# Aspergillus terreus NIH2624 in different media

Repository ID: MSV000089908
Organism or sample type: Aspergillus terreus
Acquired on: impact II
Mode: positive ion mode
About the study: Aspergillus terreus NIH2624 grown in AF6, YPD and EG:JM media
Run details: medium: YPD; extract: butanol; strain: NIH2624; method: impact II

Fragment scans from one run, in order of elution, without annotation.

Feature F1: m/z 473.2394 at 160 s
158.091,39
159.094,5
168.076,3
188.066,20
189.069,2
214.082,49
215.085,7
231.109,100
232.112,15

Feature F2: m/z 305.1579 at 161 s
112.070,53
120.075,28
130.059,17
132.074,38
140.076,14
144.075,68
158.088,33
159.086,77
162.086,100
163.090,19
167.056,30
170.055,20
170.092,30
178.081,30
188.067,14
195.087,58
199.119,34
208.092,89
211.083,53
212.085,38
216.145,36
221.104,19
239.078,19
239.114,34
240.081,21
242.125,99
243.128,18
246.109,23
259.150,55
262.152,74
263.154,13
283.106,20
284.108,22
288.132,37
303.132,14
305.158,67

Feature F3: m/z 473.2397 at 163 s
130.059,2
158.091,37
159.094,5
168.075,4
188.066,20
189.069,2
214.082,52
215.085,6
231.109,100
232.112,14

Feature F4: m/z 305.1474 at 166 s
112.070,29
130.059,20
143.068,17
144.075,42
156.075,14
158.091,100
159.093,22
162.086,75
167.055,27
168.076,37
169.072,11
170.055,16
170.091,32
178.081,32
180.097,30
185.103,14
188.066,19
193.072,11
195.087,33
196.070,20
208.092,54
211.082,80
212.086,50
216.062,10
222.076,10
235.083,10
236.088,14
239.077,36
240.081,20
247.082,12
259.143,17
262.151,10
263.136,13
265.094,12
283.106,25
284.110,26

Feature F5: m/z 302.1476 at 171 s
130.059,8
142.117,7
143.067,17
144.075,17
144.096,3
147.038,4
154.060,4
155.067,3
156.075,4
158.091,100
159.093,15
162.087,3
167.055,19
168.076,28
170.055,8
170.091,18
184.071,5
185.066,5
185.102,12
188.067,4
193.071,3
195.051,5
195.087,5
196.071,11
207.088,4
211.082,64
212.086,9
222.075,7
223.082,4
235.083,12
236.090,5
239.078,33
247.083,13
265.094,9
283.106,28
284.109,4

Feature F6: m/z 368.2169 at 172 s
134.091,25
146.091,14
148.069,6
148.107,81
149.110,12
158.091,13
161.102,18
162.087,28
163.117,12
165.050,6
165.133,5
173.101,6
174.087,6
175.118,100
176.102,7
176.121,15
191.113,22
193.056,6
193.093,9
193.128,7
195.145,8
208.093,18
211.103,7
211.140,35
212.144,6
219.109,10
221.088,11
237.119,52
238.122,8
239.097,7
239.135,11
241.165,8
259.177,9
302.148,7
304.200,13
320.158,8

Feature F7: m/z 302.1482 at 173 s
130.059,7
142.080,6
142.117,17
143.067,14
144.075,8
147.038,14
158.091,77
159.093,13
167.055,35
168.059,5
168.075,26
169.073,6
170.055,5
170.091,9
178.045,5
185.067,8
185.103,10
188.066,7
195.087,9
196.071,10
206.079,6
207.088,6
211.082,100
212.086,12
216.025,6
219.087,5
222.075,11
223.081,6
235.083,15
236.089,7
239.078,45
240.082,10
247.083,18
265.095,11
283.106,34
284.109,8

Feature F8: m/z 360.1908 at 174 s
116.065,15
120.075,28
121.078,3
152.051,4
158.091,6
161.103,3
188.064,3
194.076,4
194.112,8
198.062,4
198.109,5
209.104,3
211.103,4
213.119,6
214.104,7
216.081,4
217.130,100
218.133,11
226.080,5
245.125,5
254.079,4
255.087,10
263.136,21
270.109,3
283.083,5
285.121,3
297.085,4
299.137,5
313.092,14
313.152,3
314.100,21
315.097,4
331.125,3
342.096,67
343.098,11
357.144,5

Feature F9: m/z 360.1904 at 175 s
116.065,11
120.075,23
121.078,5
158.092,5
168.076,4
180.061,3
180.109,3
182.076,4
184.071,3
186.071,3
188.067,3
194.113,8
197.066,4
198.108,5
204.082,4
213.120,11
214.103,13
217.130,100
218.133,14
221.123,3
230.078,3
236.087,4
254.079,5
255.086,3
257.147,3
263.136,26
264.141,3
312.121,3
313.093,12
314.101,13
315.102,3
342.095,30
343.100,6
343.166,3
357.145,5
358.169,3

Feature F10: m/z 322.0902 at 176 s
146.055,2
160.034,4
162.086,7
172.034,10
184.071,4
188.066,2
190.045,10
198.015,3
198.051,2
199.058,3
200.066,5
211.082,4
212.066,3
216.025,100
216.061,6
217.029,12
217.069,7
226.045,3
228.062,5
232.056,13
233.060,3
234.036,6
240.062,3
244.057,12
245.064,9
246.071,2
250.141,2
256.057,16
257.062,4
258.073,8
260.053,2
268.057,3
279.091,3
286.069,8
304.079,14
305.084,2

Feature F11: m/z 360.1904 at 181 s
116.064,2
120.076,5
126.049,2
164.066,2
169.071,3
183.108,3
201.119,4
202.093,4
213.119,3
214.103,100
215.107,11
216.113,3
217.129,21
218.088,12
218.133,3
226.116,2
263.136,7
285.170,2
314.099,2
330.191,7
342.096,4
347.160,4
357.143,2

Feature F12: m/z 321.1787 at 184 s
119.045,5
123.038,6
126.084,4
136.070,7
147.038,10
158.112,4
159.108,8
160.070,4
162.086,100
163.088,12
164.065,3
165.050,46
166.052,7
170.057,4
178.083,5
180.096,6
190.080,4
206.077,4
208.092,96
209.097,10
214.082,4
216.025,25
216.062,4
217.029,5
228.061,3
232.058,5
234.035,5
244.057,3
245.064,4
256.058,7
272.174,4
274.066,4
276.155,4
279.090,7
286.067,4
304.155,5

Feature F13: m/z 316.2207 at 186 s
123.038,11
126.085,9
130.058,11
136.069,10
146.056,8
158.112,100
159.108,21
162.086,82
164.104,13
165.049,37
171.144,67
175.083,10
180.076,11
180.098,10
182.056,10
184.070,13
194.076,9
207.114,10
208.093,98
210.108,10
211.083,16
215.077,8
217.151,37
218.076,8
220.092,10
223.149,9
224.102,13
226.081,8
235.105,11
236.087,36
250.105,20
254.133,8
259.102,8
260.089,9
278.101,9
300.084,11

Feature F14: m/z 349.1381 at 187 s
136.070,3
142.117,5
178.081,3
187.103,4
187.139,15
188.124,5
192.097,4
208.071,7
212.103,4
215.077,3
230.114,11
243.073,11
244.079,4
245.087,3
254.078,34
255.082,6
256.095,3
257.089,8
258.109,4
268.093,3
271.105,10
285.120,11
286.106,13
295.106,3
311.100,12
311.311,9
312.103,3
312.314,3
329.112,8
329.322,9
331.127,100
332.130,20
345.144,6
346.148,3
347.123,8
347.158,6

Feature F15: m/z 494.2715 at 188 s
136.070,9
158.091,38
173.123,23
188.066,15
204.082,22
214.082,40
215.085,11
231.109,100
232.113,12
233.123,8
245.182,9
251.136,89
252.140,24
253.151,11
261.121,14
263.135,35
264.138,9
279.131,47
280.137,7
281.147,81
282.149,9
291.132,8
297.177,7
298.125,6
299.157,92
300.161,7
309.144,21
317.168,31
327.154,9
335.066,6
353.205,6
392.217,10
410.228,30
411.234,7
440.239,10
442.871,7

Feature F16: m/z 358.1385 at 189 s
116.065,10
120.075,19
136.070,6
144.075,6
150.086,5
156.075,100
157.078,13
158.090,6
168.075,14
170.076,5
170.091,4
180.099,6
183.087,24
190.118,8
195.108,5
198.107,5
201.117,4
211.141,6
213.120,16
214.103,51
216.099,5
216.119,41
217.129,63
218.132,10
229.094,37
230.096,4
245.124,6
263.137,21
264.141,5
285.122,7
286.124,4
295.103,9
317.057,7
325.064,4
335.066,5
342.098,5

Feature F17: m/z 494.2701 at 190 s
130.059,2
158.091,36
159.094,5
168.076,4
188.066,17
189.069,3
204.083,2
214.082,48
215.085,7
231.109,100
232.112,16
251.136,12
263.136,3
279.131,4
281.147,8
299.158,9
317.168,3
410.228,3

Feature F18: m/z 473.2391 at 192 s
158.091,43
159.094,5
168.075,4
188.066,19
189.069,3
214.082,52
215.085,7
231.109,100
232.112,16

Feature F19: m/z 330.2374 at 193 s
119.043,10
120.075,15
132.096,4
136.070,100
137.073,16
146.054,7
154.153,5
158.092,5
160.045,8
164.066,5
164.102,6
167.053,34
168.074,7
169.070,4
169.128,9
171.144,23
173.123,6
174.107,5
182.077,5
183.069,5
183.085,4
184.072,5
188.066,6
194.064,6
194.112,5
196.089,5
197.086,4
216.118,15
218.077,8
227.078,5
231.167,7
254.110,4
270.143,5
271.151,9
285.119,8
311.157,4

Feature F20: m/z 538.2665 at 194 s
158.091,27
159.095,4
188.065,13
214.082,40
215.085,4
231.109,100
232.112,14
262.152,14
272.136,3
290.148,3
295.163,3
297.050,3
297.124,7

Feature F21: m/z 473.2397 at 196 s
158.091,41
159.094,5
168.076,3
188.066,20
189.069,2
214.082,51
215.085,7
231.109,100
232.112,15

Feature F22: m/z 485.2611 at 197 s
132.096,17
144.075,3
197.124,90
198.127,10
202.082,4
225.120,9
231.109,2
243.130,100
244.134,12
245.126,8

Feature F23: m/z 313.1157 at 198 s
115.049,3
118.060,15
126.049,4
130.059,3
132.073,2
136.070,6
142.060,4
143.067,3
144.039,2
144.075,27
146.055,100
147.057,12
151.082,3
156.095,3
159.110,3
160.069,2
165.060,2
170.055,18
170.075,11
172.128,7
178.045,4
183.145,2
186.052,3
188.066,53
189.069,5
200.066,2
202.118,2
218.076,4
220.187,2
222.144,8
226.082,3
230.076,3
238.113,3
247.080,2
311.098,2
311.139,3

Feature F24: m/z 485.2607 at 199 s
132.096,19
144.075,5
197.124,93
198.128,9
202.082,6
214.081,2
225.119,9
231.109,5
243.130,100
244.133,12
245.125,10

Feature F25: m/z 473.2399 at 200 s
130.059,2
158.091,42
159.094,5
168.076,3
185.103,2
188.066,24
189.069,2
214.082,51
215.085,8
231.109,100
232.112,15

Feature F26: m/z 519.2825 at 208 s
132.096,8
136.070,14
158.092,4
171.109,3
172.109,4
173.124,4
182.091,3
187.119,2
188.065,2
192.028,11
197.124,35
198.127,4
201.118,3
202.082,4
204.134,2
211.139,3
225.120,5
228.098,40
229.100,5
231.110,3
232.131,3
240.033,3
243.110,25
243.130,47
244.133,6
245.092,3
245.125,25
245.182,4
246.129,5
249.156,18
250.161,2
277.153,100
278.155,26
295.163,5
516.229,2
517.188,3

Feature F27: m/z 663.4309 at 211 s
136.071,15
173.124,97
174.128,10
188.066,10
197.124,20
201.119,100
202.123,13
211.140,25
212.143,8
216.098,25
217.129,14
228.097,16
231.110,7
231.167,9
245.126,25
246.129,8
272.090,19
277.152,8
285.120,11
289.115,62
290.118,11
291.130,7
295.163,43
296.166,12
328.222,19
329.225,8
331.127,11
332.216,20
354.200,6
355.187,9
360.108,6
366.040,6
367.049,7
368.123,9
386.134,8
391.097,13

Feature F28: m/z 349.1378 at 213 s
144.075,11
168.076,15
169.071,16
170.055,27
171.087,15
180.076,20
184.107,15
188.065,13
194.092,15
195.089,13
196.071,16
197.066,15
198.061,21
208.071,90
209.075,18
210.087,18
211.012,12
212.067,12
212.103,35
214.057,55
215.078,20
222.088,19
226.082,16
229.094,15
230.114,22
232.068,12
236.067,29
243.073,19
244.081,22
254.078,100
255.081,20
258.110,11
267.077,34
285.120,21
331.128,53
332.132,11

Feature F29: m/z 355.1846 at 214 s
136.070,10
146.065,5
158.091,13
159.107,6
167.078,5
168.077,7
174.060,6
182.112,6
185.103,7
188.065,6
190.081,6
194.112,21
195.144,5
198.108,7
200.123,14
208.997,18
210.003,9
211.012,33
211.082,9
211.140,58
212.087,9
212.123,64
213.123,5
214.103,100
217.130,32
229.023,6
253.151,14
263.137,5
265.059,5
265.130,8
267.076,71
268.079,11
285.087,26
309.180,15
319.164,9
353.169,5

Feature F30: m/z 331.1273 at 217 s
120.076,8
128.101,7
136.070,11
148.034,8
149.066,4
160.095,34
161.102,5
169.129,13
170.132,5
173.124,100
174.126,12
177.098,4
180.077,4
191.113,27
192.097,5
193.128,3
200.065,3
202.118,7
204.073,11
210.086,7
212.103,5
214.080,4
219.109,69
220.112,14
222.090,4
223.067,4
223.083,4
225.156,11
238.083,7
240.120,6
242.182,8
266.079,4
272.173,6
299.135,4
318.179,71
329.152,4

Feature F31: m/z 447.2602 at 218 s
136.070,1
166.083,1
191.114,2
211.140,2
214.057,1
223.104,1
237.120,2
244.094,5
246.110,2
254.102,4
261.120,1
272.173,1
279.169,4
283.105,2
284.136,4
289.116,3
290.183,1
303.178,1
304.198,1
357.154,1
374.243,5
375.246,1
383.207,1
386.170,3
387.156,3
401.254,2
409.139,1
412.147,1
419.265,38
420.269,8
421.272,1
429.172,3
429.212,4
430.178,1
445.163,1
447.261,100

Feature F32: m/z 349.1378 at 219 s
144.075,9
168.075,8
169.071,8
170.055,20
171.087,11
180.076,29
182.055,10
182.091,9
184.107,14
188.066,12
194.092,11
196.071,10
197.067,10
208.071,94
209.075,14
210.086,13
212.066,13
212.103,22
215.077,9
222.087,9
226.082,17
229.093,10
230.114,21
236.067,31
243.073,10
244.080,11
244.141,9
254.078,100
255.081,19
258.109,11
260.137,12
267.077,8
285.121,15
286.104,11
290.148,20
331.127,26

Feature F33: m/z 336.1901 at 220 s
153.133,4
160.094,67
161.100,9
173.123,4
177.098,11
181.129,3
193.128,3
205.092,4
272.173,13
273.176,3
318.179,100
319.183,18

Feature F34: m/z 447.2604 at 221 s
128.100,2
164.077,3
166.082,6
175.114,3
191.114,4
211.140,11
226.114,2
233.123,3
236.099,4
237.119,4
244.093,3
245.162,3
254.109,15
262.103,2
272.173,3
273.119,5
275.135,3
276.083,3
277.153,3
279.167,19
283.104,4
284.138,7
317.159,2
357.154,5
374.244,4
383.208,3
401.180,2
419.191,4
419.265,21
420.269,5
429.168,5
429.213,6
430.217,3
445.163,6
445.196,3
447.261,100

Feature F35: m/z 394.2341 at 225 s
136.070,31
149.018,27
165.049,19
178.081,53
179.086,9
182.076,42
185.160,100
186.163,11
188.066,9
208.996,8
210.003,25
211.140,30
228.100,8
229.151,17
230.134,12
233.127,16
235.151,35
238.105,15
252.988,12
253.996,64
254.998,8
259.080,11
264.053,20
267.076,57
268.080,14
281.154,9
282.064,9
283.057,10
285.086,19
287.075,9
289.151,8
293.051,15
309.178,12
311.067,39
329.078,12
392.215,8

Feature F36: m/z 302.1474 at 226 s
130.059,5
132.075,15
142.060,5
144.075,4
159.087,60
160.090,9
167.055,39
168.060,6
169.071,5
170.055,14
172.046,4
172.071,3
185.066,10
188.066,4
193.072,6
195.051,6
207.086,6
208.094,3
211.082,100
212.086,14
219.087,6
222.075,12
223.081,7
235.083,20
236.090,8
237.098,8
239.078,38
240.081,6
242.114,3
247.084,23
248.087,4
253.094,3
265.094,17
283.105,47
284.110,7
285.121,3

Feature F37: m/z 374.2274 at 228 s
129.060,14
136.070,20
144.074,18
170.055,13
170.091,15
170.113,23
172.107,93
180.097,14
182.091,68
183.145,13
184.109,15
185.051,22
188.065,15
190.083,17
194.113,33
197.124,35
199.118,20
200.122,19
210.085,14
211.139,92
212.125,100
214.104,26
215.134,60
230.134,24
232.095,14
239.135,47
243.084,46
258.130,37
262.104,20
265.094,17
283.105,18
309.179,45
319.162,13
327.189,40
328.197,12
371.160,16

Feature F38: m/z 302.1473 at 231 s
130.059,4
132.075,12
142.060,6
142.117,5
144.076,4
159.087,47
160.090,6
167.055,46
168.060,5
169.071,6
170.055,11
185.066,9
193.072,6
195.051,8
195.087,3
206.080,5
207.087,4
208.082,4
211.083,100
212.086,13
219.087,6
222.075,14
223.082,8
224.085,3
235.083,23
236.089,9
237.098,9
239.078,40
240.081,7
247.084,23
248.087,4
253.094,4
265.094,18
283.105,53
284.109,10
299.138,5

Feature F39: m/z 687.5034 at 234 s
199.176,83
200.179,9
211.140,3
227.171,100
228.175,12
229.151,9
231.167,17
285.120,2
302.149,2
342.237,12
344.253,23
345.255,4

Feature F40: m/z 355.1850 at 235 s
120.075,5
139.081,6
150.049,8
152.066,9
158.091,5
163.082,5
165.132,4
166.118,5
167.076,5
179.077,4
183.145,8
194.113,28
195.114,4
201.098,4
211.082,4
211.140,59
212.124,100
213.126,12
217.130,11
221.124,4
225.083,6
249.099,7
253.116,5
264.053,4
265.060,5
267.076,20
268.079,4
275.115,4
277.164,4
279.109,4
285.087,6
299.150,9
309.179,23
310.182,7
319.164,9
353.170,10
